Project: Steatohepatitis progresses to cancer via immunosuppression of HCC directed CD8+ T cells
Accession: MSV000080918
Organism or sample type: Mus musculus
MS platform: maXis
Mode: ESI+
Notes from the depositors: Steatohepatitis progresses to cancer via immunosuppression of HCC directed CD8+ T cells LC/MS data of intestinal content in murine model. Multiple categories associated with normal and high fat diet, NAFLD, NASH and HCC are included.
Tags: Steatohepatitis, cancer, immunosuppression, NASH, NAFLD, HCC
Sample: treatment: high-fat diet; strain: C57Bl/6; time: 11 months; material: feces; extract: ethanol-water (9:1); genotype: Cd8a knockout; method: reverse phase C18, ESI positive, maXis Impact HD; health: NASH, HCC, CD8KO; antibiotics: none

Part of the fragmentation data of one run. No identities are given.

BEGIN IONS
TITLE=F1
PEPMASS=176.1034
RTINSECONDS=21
84.0436 19
88.0417 9
113.0716 36
114.0517 9
118.0856 15
129.1022 19
130.0509 27
130.0879 12
131.0062 13
133.0983 7
158.0486 11
159.0770 100
160.0835 15
176.1002 99
END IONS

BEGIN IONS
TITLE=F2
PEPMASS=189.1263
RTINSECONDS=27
85.0750 17
93.0535 10
118.0806 10
121.1023 10
127.0962 8
129.0543 10
139.0160 12
143.1183 11
144.0672 10
155.0717 18
167.9614 8
171.1184 12
179.0196 12
189.1297 100
END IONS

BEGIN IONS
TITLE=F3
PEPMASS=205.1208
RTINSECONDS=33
84.0427 12
99.9686 10
104.0505 10
118.0876 38
130.0474 11
134.9942 11
144.0682 11
145.9798 12
148.0968 11
156.0255 10
164.9891 12
187.1064 23
188.0266 15
205.1194 100
END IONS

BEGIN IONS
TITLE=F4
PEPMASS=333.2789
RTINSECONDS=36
120.0785 17
131.0091 14
134.0599 12
136.0640 23
148.0615 25
173.1341 14
182.0991 12
185.1324 16
206.0268 12
249.1277 12
300.1102 11
331.2580 26
331.3435 12
333.2776 100
END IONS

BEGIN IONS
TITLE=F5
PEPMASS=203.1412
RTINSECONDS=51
80.0484 10
86.0979 10
124.0415 7
125.9628 10
130.9662 8
132.1055 35
132.9601 8
145.0695 7
155.9797 10
173.9889 12
176.0727 8
181.0031 8
200.1147 9
203.1423 100
END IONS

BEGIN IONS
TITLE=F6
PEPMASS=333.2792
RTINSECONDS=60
86.0923 10
129.1026 17
133.0622 8
147.0822 11
159.0350 8
173.1284 16
180.1296 9
201.1292 8
248.9621 9
289.2580 12
293.2758 11
331.2008 11
331.2661 65
333.2801 100
END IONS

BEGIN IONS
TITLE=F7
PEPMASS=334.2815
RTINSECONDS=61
83.0471 14
97.1054 20
134.0126 15
163.1187 20
166.0942 17
173.1341 65
179.0387 14
197.2163 17
201.1245 100
202.0457 21
287.0229 17
287.2442 27
291.0574 17
332.2699 37
END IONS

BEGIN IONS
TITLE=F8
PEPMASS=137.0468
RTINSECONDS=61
80.0055 7
93.0205 5
98.9853 6
103.0224 5
104.0188 4
107.0168 4
109.0037 5
113.0266 8
118.9444 4
126.0330 13
137.0477 100
END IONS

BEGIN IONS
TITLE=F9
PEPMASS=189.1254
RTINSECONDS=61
86.0954 24
98.0590 12
125.9854 16
142.1226 17
143.1214 69
143.9984 10
144.1021 13
144.9619 17
144.9785 13
145.0072 16
146.9713 9
159.9694 20
165.1171 13
189.1282 100
END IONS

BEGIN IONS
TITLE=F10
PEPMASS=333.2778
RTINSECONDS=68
85.1031 8
120.0809 12
148.0604 7
157.1393 9
166.0893 21
173.1312 16
185.1273 9
199.1478 9
201.1243 20
202.1241 9
216.1036 10
300.3401 7
331.2626 100
333.2780 96
END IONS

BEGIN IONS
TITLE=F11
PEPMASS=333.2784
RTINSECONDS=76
86.0950 6
112.0288 4
120.0798 16
148.0620 4
157.1326 4
166.0860 24
173.1293 15
174.1257 5
185.1300 8
201.1264 25
215.1434 5
269.2287 6
331.2627 100
333.2801 73
END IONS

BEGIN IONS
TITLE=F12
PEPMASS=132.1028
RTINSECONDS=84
86.0970 46
103.0539 11
116.9889 12
122.0151 14
132.1042 100
END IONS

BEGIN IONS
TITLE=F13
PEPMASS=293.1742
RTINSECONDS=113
86.0952 82
118.0846 55
120.0813 78
129.1045 61
156.0824 100
157.1096 65
177.0981 54
186.1213 54
191.1233 67
203.1222 53
228.1821 62
245.1186 58
248.1375 69
277.1243 58
END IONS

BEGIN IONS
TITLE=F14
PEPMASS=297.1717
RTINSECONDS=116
84.0419 7
86.0963 23
103.0568 7
119.0354 7
120.0816 26
120.1551 5
121.0837 8
129.1022 9
130.0882 8
136.0639 100
143.0359 7
164.0968 44
286.6952 5
297.1743 22
END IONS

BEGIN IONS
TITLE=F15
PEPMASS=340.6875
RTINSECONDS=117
86.0982 11
120.0803 18
129.1043 16
130.0872 9
136.0784 9
144.0809 9
147.1185 18
162.0945 17
171.1128 11
175.1062 8
207.1147 100
208.1110 11
224.1409 10
235.1103 20
END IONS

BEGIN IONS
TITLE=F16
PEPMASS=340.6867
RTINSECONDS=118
86.0955 10
120.0818 60
121.0871 14
129.1028 27
147.1161 11
162.0930 11
171.1144 12
181.0986 13
207.1162 100
208.1199 26
235.1090 54
248.1632 27
333.1689 10
340.6834 23
END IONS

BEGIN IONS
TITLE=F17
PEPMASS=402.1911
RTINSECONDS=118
86.0962 25
110.0733 14
136.0764 14
165.0551 6
173.0937 11
182.0836 18
224.1164 9
252.1098 9
253.1162 6
309.1341 7
380.1737 6
393.1894 7
400.1863 13
402.1907 100
END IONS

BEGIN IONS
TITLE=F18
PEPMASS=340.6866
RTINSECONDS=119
86.0959 14
110.0726 13
120.0815 18
129.1015 11
130.0920 15
162.0943 21
178.0742 12
181.0982 11
207.1144 100
208.1175 14
224.1360 12
235.1101 40
248.1589 18
340.6893 13
END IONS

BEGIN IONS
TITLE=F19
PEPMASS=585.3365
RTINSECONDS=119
157.1060 4
166.0671 2
169.1381 3
211.1578 9
228.1825 4
273.2054 2
299.2207 4
312.1556 2
329.1485 3
354.1771 4
371.2047 28
372.2137 8
568.3113 4
585.3361 100
END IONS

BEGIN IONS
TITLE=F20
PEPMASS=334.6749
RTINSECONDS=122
86.0971 60
110.0713 20
120.0795 17
143.1198 100
159.0926 28
171.1138 18
224.1167 26
235.0826 36
252.1109 30
258.1251 41
259.1317 20
306.6709 17
333.1573 38
334.6740 33
END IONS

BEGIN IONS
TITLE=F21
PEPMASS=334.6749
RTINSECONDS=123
86.0956 51
104.0509 11
110.0714 22
129.1045 11
134.0439 15
143.1187 100
171.1135 56
230.1285 11
235.0809 12
252.1084 20
306.1645 11
326.1644 12
333.1594 14
334.6757 45
END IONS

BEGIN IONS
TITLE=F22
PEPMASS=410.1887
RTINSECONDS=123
86.0963 8
110.0712 6
120.0820 100
121.0849 7
136.0805 7
156.0769 10
207.0921 7
217.0996 7
225.1049 9
235.1090 9
263.1014 7
400.1770 10
408.6862 25
410.1892 54
END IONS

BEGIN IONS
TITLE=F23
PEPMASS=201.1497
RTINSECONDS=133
86.0964 100
87.0983 5
112.0885 20
114.9780 6
132.1029 46
138.1270 5
140.0819 6
157.1111 44
173.1260 6
174.1370 11
175.1208 6
178.1487 11
183.1477 15
201.1493 8
END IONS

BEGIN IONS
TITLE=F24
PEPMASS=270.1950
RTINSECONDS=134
86.0987 23
98.0597 33
115.0895 24
119.0870 18
120.0764 30
140.1411 19
147.0851 23
156.1251 46
157.1189 27
171.1280 98
202.1107 40
243.1396 25
250.1564 25
270.1948 100
END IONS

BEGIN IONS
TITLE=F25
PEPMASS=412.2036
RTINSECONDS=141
86.0960 24
110.0712 10
122.0728 13
134.0752 6
167.0958 25
173.0942 100
178.0629 29
188.0856 7
195.0877 42
217.1465 6
308.1778 13
322.1427 16
388.1630 6
412.1986 18
END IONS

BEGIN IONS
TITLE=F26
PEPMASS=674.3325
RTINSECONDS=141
129.0986 37
180.1081 40
200.1497 45
201.1251 66
228.1375 45
229.1174 42
244.0918 100
268.1277 57
287.1329 44
299.1433 59
371.2020 45
377.1487 44
499.2862 38
672.3611 60
END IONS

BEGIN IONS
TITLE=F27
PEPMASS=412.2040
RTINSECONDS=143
86.0965 8
122.0690 5
136.0766 4
167.0942 15
173.0941 100
174.0979 8
178.0631 9
195.0901 24
196.0911 4
263.1507 4
279.1002 4
308.1710 4
374.6906 4
412.2018 6
END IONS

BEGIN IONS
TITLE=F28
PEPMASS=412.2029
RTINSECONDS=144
86.0955 13
110.0720 18
120.0827 14
129.1060 18
136.0755 12
167.0944 26
173.0938 100
174.0960 10
178.0637 13
195.0914 26
215.1041 23
302.6808 12
410.1989 11
410.2244 12
END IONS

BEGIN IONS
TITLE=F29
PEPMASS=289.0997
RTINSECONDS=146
102.0899 9
120.0828 13
123.1178 6
126.0568 5
129.1072 11
182.0886 7
193.1465 7
202.1087 12
217.1012 6
224.1311 6
244.1514 8
272.0823 8
276.1064 5
289.0995 100
END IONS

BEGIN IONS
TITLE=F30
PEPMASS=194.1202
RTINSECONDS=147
82.0669 8
98.9753 7
120.0819 68
133.0887 7
135.0443 24
138.1289 8
150.0603 9
164.9860 7
167.0860 10
168.0753 11
173.0750 10
175.9657 8
178.1044 12
194.1199 100
END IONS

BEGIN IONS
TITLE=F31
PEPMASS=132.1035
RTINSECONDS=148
86.0963 84
97.0692 6
113.9666 11
132.1040 100
END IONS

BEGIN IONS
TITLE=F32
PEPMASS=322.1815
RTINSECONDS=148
86.0962 34
120.0786 56
124.0760 100
129.1023 77
130.0665 23
136.0754 31
150.0545 22
157.1033 37
166.0905 27
205.1018 28
208.0609 26
229.1634 23
231.0520 23
314.2037 21
END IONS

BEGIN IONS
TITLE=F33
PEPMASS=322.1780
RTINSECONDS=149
120.0803 56
124.0766 100
129.1058 15
149.0149 12
157.0995 20
166.0641 13
181.1003 16
182.0773 15
208.0616 22
229.1092 12
231.1228 13
289.1546 15
306.2633 15
322.1821 34
END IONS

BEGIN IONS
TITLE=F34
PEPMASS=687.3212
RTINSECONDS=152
86.0960 20
116.0714 11
148.0627 13
230.0757 12
243.1367 13
310.1312 10
344.1437 10
351.1354 11
422.2081 11
521.7357 16
538.8690 11
613.8029 10
622.2958 16
687.3213 100
END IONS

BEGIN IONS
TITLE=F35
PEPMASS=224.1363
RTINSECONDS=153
110.0633 14
110.0756 15
123.1192 13
124.0738 22
125.0856 32
147.0952 12
147.1107 12
182.9880 17
193.1215 76
195.1159 23
200.1278 13
201.1342 28
207.1170 14
224.1356 100
END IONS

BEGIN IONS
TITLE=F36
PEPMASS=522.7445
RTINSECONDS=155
110.0717 8
120.0817 58
121.0869 6
217.0992 8
223.1590 4
230.0781 5
245.0921 5
252.1084 5
262.1201 10
287.0978 5
384.1866 6
514.2396 11
520.2781 5
522.7443 100
END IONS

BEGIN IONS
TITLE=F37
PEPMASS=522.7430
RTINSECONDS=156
86.0979 4
110.0721 10
120.0820 48
121.0858 4
217.0996 5
234.1231 4
251.1544 3
252.1171 4
262.1221 7
422.2200 3
498.2394 5
513.7426 3
514.2350 10
522.7429 100
END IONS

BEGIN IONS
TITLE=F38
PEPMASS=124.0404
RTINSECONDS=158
122.9187 5
123.0535 16
123.9448 3
123.9619 3
124.0201 2
124.0408 100
124.0900 12
END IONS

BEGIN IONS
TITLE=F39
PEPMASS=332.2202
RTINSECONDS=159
86.0967 60
99.0790 11
120.0797 16
132.1006 11
159.0924 12
159.1154 10
173.1304 100
174.1319 11
179.1207 14
191.1517 10
201.1262 100
202.1357 11
330.2221 12
332.2242 53
END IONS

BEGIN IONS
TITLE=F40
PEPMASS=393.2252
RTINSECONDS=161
86.0996 33
110.0709 31
120.0817 100
130.0604 30
136.0763 48
160.1024 30
231.1720 60
235.1190 23
249.1417 28
259.0817 39
273.1821 99
274.1838 35
280.1336 25
374.1672 30
END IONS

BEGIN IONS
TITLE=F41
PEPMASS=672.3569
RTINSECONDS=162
155.0829 37
172.1157 10
185.1257 12
187.0723 12
201.1267 14
202.1078 10
226.1211 79
229.1597 10
339.2022 31
444.2453 41
445.2501 15
454.2341 21
567.3196 16
672.3619 100
END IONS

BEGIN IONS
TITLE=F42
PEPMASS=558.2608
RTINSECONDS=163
86.0974 17
120.0818 71
129.1055 17
182.0872 8
191.1210 50
219.1161 21
245.1302 10
276.1392 8
358.2137 10
384.1907 9
491.7311 9
522.7351 9
537.2421 10
558.2617 100
END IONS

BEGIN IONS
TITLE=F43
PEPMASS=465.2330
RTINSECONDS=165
110.0690 26
120.0812 100
121.0844 14
132.0822 14
216.1270 12
234.1272 12
252.1087 10
262.1316 11
269.1647 14
349.1590 10
383.2097 9
456.7208 29
463.2742 10
465.2295 90
END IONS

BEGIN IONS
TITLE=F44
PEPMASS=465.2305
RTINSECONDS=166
86.0955 24
110.0691 7
120.0817 63
170.0616 6
217.1020 16
230.0753 6
245.1021 10
269.1618 15
344.1542 6
349.1659 8
383.2077 9
439.1908 9
463.1890 9
465.2303 100
END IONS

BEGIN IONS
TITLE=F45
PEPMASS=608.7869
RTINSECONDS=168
118.0866 6
120.0829 6
136.0791 10
145.0996 17
158.0904 6
164.0751 7
171.1146 8
173.0942 22
216.1507 7
498.2372 7
528.2872 7
605.2924 7
606.3059 8
608.7858 100
END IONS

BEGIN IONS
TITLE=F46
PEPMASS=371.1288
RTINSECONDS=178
84.0811 5
120.0886 5
133.0687 4
148.0778 28
166.0878 100
167.0916 16
228.0330 11
267.1287 4
273.1619 7
291.1728 94
292.1806 15
293.1789 6
297.2203 7
371.1297 8
END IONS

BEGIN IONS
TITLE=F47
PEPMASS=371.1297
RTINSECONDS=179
132.1007 5
148.0767 35
149.0830 7
166.0875 100
167.0883 5
168.1046 7
211.1100 5
228.0316 14
273.1612 14
291.1728 50
292.1752 15
293.1783 8
315.2319 6
368.8941 7
END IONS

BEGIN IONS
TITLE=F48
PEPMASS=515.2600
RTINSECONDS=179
86.0969 32
104.0531 21
120.0809 28
129.1070 28
171.1099 18
187.1134 19
206.1032 18
251.1222 36
279.1164 21
350.1627 21
403.2012 16
446.2629 20
513.2238 17
515.2564 100
END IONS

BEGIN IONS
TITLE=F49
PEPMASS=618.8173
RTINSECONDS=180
86.0961 92
130.0678 48
183.1126 45
228.1444 52
367.2792 48
406.1570 46
509.7523 100
566.2958 70
566.7700 46
606.7574 53
615.3491 91
615.8395 51
616.3282 74
618.8240 88
END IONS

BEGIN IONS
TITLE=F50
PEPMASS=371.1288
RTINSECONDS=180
120.0851 8
123.0847 6
148.0771 27
159.0880 8
166.0883 100
171.1158 7
235.1144 6
273.1616 17
278.1342 6
283.1453 6
291.1748 32
303.1498 6
360.2102 7
365.6790 6
END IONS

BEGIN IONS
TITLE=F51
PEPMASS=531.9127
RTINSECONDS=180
120.0818 41
136.0790 23
197.1297 23
237.1247 28
265.1218 14
320.1266 15
409.1883 18
525.8965 18
529.2602 20
529.2953 15
530.1704 17
530.2753 22
530.3051 23
531.9103 100
END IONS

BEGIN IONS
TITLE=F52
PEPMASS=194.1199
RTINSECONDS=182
95.0847 7
116.0747 6
121.0772 11
124.1105 7
135.0456 10
138.1345 10
149.0900 11
154.9305 6
166.1257 10
170.9801 7
171.0794 12
172.9563 11
175.1454 9
194.1180 100
END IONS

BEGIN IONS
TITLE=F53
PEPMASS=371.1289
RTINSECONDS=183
143.1189 9
144.0835 7
146.0619 6
148.0766 14
166.0879 100
167.0939 10
173.1294 11
188.0756 6
273.1328 6
273.1602 11
291.1712 62
292.1702 8
320.1961 6
371.1255 7
END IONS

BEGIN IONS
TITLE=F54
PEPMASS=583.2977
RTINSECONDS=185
86.0967 24
167.0926 21
177.0885 100
178.0629 22
195.0902 42
201.1263 21
290.1726 15
438.7174 20
495.2563 40
515.2863 21
529.7676 16
538.7814 21
539.2748 30
583.2971 70
END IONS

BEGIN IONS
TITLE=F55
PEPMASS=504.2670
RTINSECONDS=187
86.0959 81
132.1026 81
155.0791 32
167.0956 28
195.0882 93
203.1417 31
357.2169 71
375.1898 32
403.1989 58
424.7192 41
438.7150 76
439.2292 41
502.3266 36
504.2615 100
END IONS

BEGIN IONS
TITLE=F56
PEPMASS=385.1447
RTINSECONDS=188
124.0788 6
138.0915 4
180.1037 100
181.1073 13
182.1089 4
303.1722 63
304.1763 18
END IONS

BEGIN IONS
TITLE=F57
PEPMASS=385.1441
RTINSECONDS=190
120.0804 5
124.0775 7
138.0931 7
180.1040 100
303.1722 57
304.1767 15
END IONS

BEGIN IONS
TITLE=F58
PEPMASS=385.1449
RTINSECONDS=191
120.0818 15
124.0768 12
173.1331 4
179.0965 5
180.1032 100
181.1034 11
201.1205 5
303.1733 84
304.1784 13
317.1265 5
322.3420 5
383.2094 4
END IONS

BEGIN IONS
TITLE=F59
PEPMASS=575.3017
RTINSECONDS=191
102.0921 20
178.0607 24
200.1322 21
203.1462 26
215.1399 20
337.1619 36
357.2192 45
509.7549 44
510.2651 47
510.7461 27
526.5197 20
572.3137 20
573.2809 21
575.3087 100
END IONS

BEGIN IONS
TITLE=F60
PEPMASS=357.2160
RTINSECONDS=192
86.0964 23
123.1198 17
136.0736 12
143.0935 27
145.0498 7
159.0674 17
199.1800 10
202.1068 30
213.1647 8
216.1255 32
227.1759 17
250.1550 73
251.1615 8
357.2172 100
END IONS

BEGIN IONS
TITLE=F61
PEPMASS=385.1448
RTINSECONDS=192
124.0773 15
134.0975 5
162.0937 5
180.1041 100
181.1054 6
223.1461 5
235.1120 4
260.0556 6
273.1263 5
303.1729 67
304.1783 16
331.2162 4
333.2123 5
337.1737 4
END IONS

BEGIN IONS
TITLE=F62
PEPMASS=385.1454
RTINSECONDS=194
124.0760 10
180.1035 71
181.1061 5
303.1727 100
304.1776 21
END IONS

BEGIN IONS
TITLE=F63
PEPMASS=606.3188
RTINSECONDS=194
116.0744 15
120.0818 15
129.1004 12
136.0803 40
159.0917 28
171.1495 31
199.1432 35
303.1944 12
362.2106 23
425.7211 23
507.2533 40
507.7501 16
603.2513 14
606.3170 100
END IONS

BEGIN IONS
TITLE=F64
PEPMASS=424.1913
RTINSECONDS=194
124.0791 7
166.0865 4
180.1040 89
181.1066 10
182.1236 5
303.1735 100
304.1733 20
313.2055 5
347.2219 5
354.1587 4
359.1200 5
378.1401 4
381.2309 5
389.6955 5
END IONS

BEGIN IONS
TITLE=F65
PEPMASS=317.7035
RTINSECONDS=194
84.0844 18
86.0962 25
143.0906 12
192.1060 16
227.1237 23
255.1160 52
256.0986 28
256.1969 15
283.1104 25
286.1541 19
300.6696 23
301.1201 100
302.1071 45
303.1086 16
END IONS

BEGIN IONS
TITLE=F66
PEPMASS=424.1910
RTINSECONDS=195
107.0872 7
120.0809 6
124.0786 15
168.1523 6
180.1044 100
204.0702 6
297.1531 6
303.1738 75
327.1345 6
377.1297 6
407.1065 6
422.1750 8
422.2297 7
422.2857 8
END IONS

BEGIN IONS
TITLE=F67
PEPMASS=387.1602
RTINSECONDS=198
120.0828 4
126.0914 5
180.1032 100
181.1085 11
303.1714 19
304.1746 6
305.1882 26
306.1881 7
END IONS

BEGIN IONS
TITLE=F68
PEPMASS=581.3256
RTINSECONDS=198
86.0960 22
136.0757 23
173.1271 12
175.1198 19
185.1673 18
195.0766 12
213.1619 49
284.1422 16
312.2390 18
344.1882 12
561.2460 12
578.2990 15
579.3514 13
581.3280 100
END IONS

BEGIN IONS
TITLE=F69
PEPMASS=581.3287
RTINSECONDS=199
86.0939 28
120.0842 100
136.0753 29
137.0829 15
159.0920 15
171.1161 13
183.1133 14
213.1596 25
345.1851 17
460.2434 14
475.2870 22
480.1809 12
577.9563 29
579.3228 19
END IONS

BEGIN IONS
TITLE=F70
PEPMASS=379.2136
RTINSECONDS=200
84.0788 17
120.0793 31
122.0705 25
133.0864 41
157.1045 19
180.1031 63
231.1427 20
253.0945 21
281.1577 18
345.2050 19
362.1702 19
362.2116 21
377.2862 18
379.2098 100
END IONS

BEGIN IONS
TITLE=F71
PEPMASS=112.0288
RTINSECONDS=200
83.9720 3
84.0154 23
84.0811 2
88.0051 12
88.0230 8
93.0210 31
97.0077 21
98.0059 5
99.0199 20
100.0118 10
100.9445 4
106.0155 6
107.0221 2
112.0303 100
END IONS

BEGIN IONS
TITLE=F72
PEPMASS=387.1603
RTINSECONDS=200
120.0838 6
121.0868 5
124.0774 5
126.0935 7
134.0964 7
179.0812 5
180.1043 100
181.1072 10
255.1509 8
303.1717 11
304.1699 8
305.1881 25
369.1868 5
385.2235 15
END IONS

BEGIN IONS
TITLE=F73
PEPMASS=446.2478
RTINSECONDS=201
86.0961 56
120.0836 27
129.1051 36
132.0786 26
141.0697 30
145.0643 23
159.0946 100
187.1064 27
199.1807 28
204.1365 40
237.1366 29
251.1556 26
252.1578 41
390.2148 95
END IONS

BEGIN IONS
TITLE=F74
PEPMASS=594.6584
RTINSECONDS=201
84.0825 13
110.0698 15
120.0818 14
129.1040 18
130.0698 9
169.1030 9
219.1126 11
220.1085 13
237.1363 18
343.1620 13
344.1691 11
590.8149 8
592.3152 9
594.6615 100
END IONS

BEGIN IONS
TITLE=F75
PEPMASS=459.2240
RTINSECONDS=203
116.0719 5
120.0818 8
124.0783 13
138.0881 5
157.0632 10
160.1367 6
180.1044 91
181.1091 14
185.1387 6
244.0977 12
290.1034 15
303.1720 100
304.1709 14
459.2271 16
END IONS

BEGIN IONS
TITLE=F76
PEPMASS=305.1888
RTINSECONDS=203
124.0752 14
131.0010 11
131.0851 15
180.1042 100
181.1084 18
229.1356 23
236.0093 12
245.1517 12
257.1448 13
258.1162 15
261.0352 14
287.1401 23
303.1514 15
305.1896 57
END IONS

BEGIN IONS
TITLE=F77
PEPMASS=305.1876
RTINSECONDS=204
81.0695 11
123.0659 11
124.0801 29
162.0946 16
166.0881 15
180.1029 100
181.1074 17
200.1063 10
214.8847 9
229.1315 8
245.1290 22
245.1703 10
258.1104 13
305.1895 92
END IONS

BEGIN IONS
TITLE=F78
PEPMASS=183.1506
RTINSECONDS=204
97.9682 12
115.9800 15
120.0520 13
140.9977 14
141.9519 8
147.0323 16
156.1118 14
156.1403 47
158.9794 10
159.9707 32
161.0592 15
167.0911 10
183.1518 100
END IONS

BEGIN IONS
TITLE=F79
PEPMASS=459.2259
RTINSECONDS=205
120.0809 11
124.0783 21
157.0632 5
180.1033 91
181.1088 9
187.1494 5
244.0980 5
272.0930 9
290.1036 16
291.1161 5
303.1736 100
304.1747 12
397.2660 6
459.2217 15
END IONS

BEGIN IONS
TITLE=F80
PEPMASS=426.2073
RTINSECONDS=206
110.0712 4
121.0844 5
138.0923 4
180.1039 100
181.1051 13
195.1181 5
301.1272 4
305.1884 32
306.1911 7
353.2492 5
389.2804 5
END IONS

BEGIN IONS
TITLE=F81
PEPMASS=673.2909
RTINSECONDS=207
180.1048 4
225.1406 4
271.1448 5
285.1643 10
343.1689 43
344.1747 61
345.1823 13
346.1794 3
469.2596 13
470.2591 5
548.2151 13
549.2175 5
671.2732 4
673.2899 100
END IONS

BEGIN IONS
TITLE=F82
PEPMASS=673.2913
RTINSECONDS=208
110.0716 4
153.8848 4
213.1403 4
283.1483 4
285.1589 7
343.1667 45
344.1207 4
344.1753 77
345.1821 11
469.2549 11
548.2033 13
607.6754 4
670.3317 5
673.2916 100
END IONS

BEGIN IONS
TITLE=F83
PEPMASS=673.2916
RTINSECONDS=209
130.0705 6
147.1155 7
285.1215 7
285.1618 7
343.1688 41
344.1749 50
345.1835 14
346.1776 6
469.2592 10
548.2148 11
549.2123 9
671.2636 7
671.3748 6
673.2923 100
END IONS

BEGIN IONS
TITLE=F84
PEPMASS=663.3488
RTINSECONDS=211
136.0788 21
180.1040 14
188.0698 13
189.0728 17
205.0954 12
243.1182 11
302.1483 100
449.1793 13
465.2183 25
504.2203 14
598.2842 14
660.3199 16
660.3896 11
663.3580 81
END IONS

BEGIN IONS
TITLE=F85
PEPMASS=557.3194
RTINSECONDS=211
86.0989 8
102.0540 9
120.0805 9
129.1055 8
132.1025 9
159.0916 8
183.1115 13
185.1002 7
201.1240 19
229.1204 8
244.0889 8
458.3138 12
491.7769 10
557.3173 100
END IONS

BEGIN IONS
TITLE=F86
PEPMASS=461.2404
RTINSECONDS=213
120.0829 4
157.0612 18
180.1042 100
181.1097 12
303.1791 7
305.1893 47
306.1939 6
309.1374 4
441.2669 4
458.3417 4
459.2381 4
461.2462 18
END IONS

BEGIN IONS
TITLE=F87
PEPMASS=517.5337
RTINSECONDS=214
86.0966 100
110.0761 17
129.1051 32
159.0919 49
166.0643 16
170.0620 24
180.1046 15
195.0894 28
329.1778 25
337.6873 36
338.1904 18
472.9329 56
473.2613 29
488.2829 41
END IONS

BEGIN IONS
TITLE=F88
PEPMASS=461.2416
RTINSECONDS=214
120.0811 7
126.0920 5
157.0632 12
180.1033 100
181.1073 10
305.1895 45
306.1924 9
461.2456 7
END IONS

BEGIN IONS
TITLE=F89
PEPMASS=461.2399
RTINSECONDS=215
86.0960 6
126.0884 4
157.0629 11
180.1033 100
181.1058 13
305.1885 26
375.1245 5
461.2340 11
END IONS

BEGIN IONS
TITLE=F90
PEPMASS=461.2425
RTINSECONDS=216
86.0952 5
138.0650 5
138.1043 6
157.0652 6
162.0985 5
180.1032 100
181.1068 7
196.1419 5
219.1201 5
269.0599 5
275.1457 5
305.1887 44
459.1592 6
461.2422 10
END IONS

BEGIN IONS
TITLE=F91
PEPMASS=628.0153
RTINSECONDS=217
110.0714 10
129.1044 30
130.0896 9
166.0640 23
180.1028 9
186.1261 12
237.1374 22
288.1190 9
297.1303 12
330.1752 9
467.2294 10
625.3303 14
625.8237 17
628.0172 100
END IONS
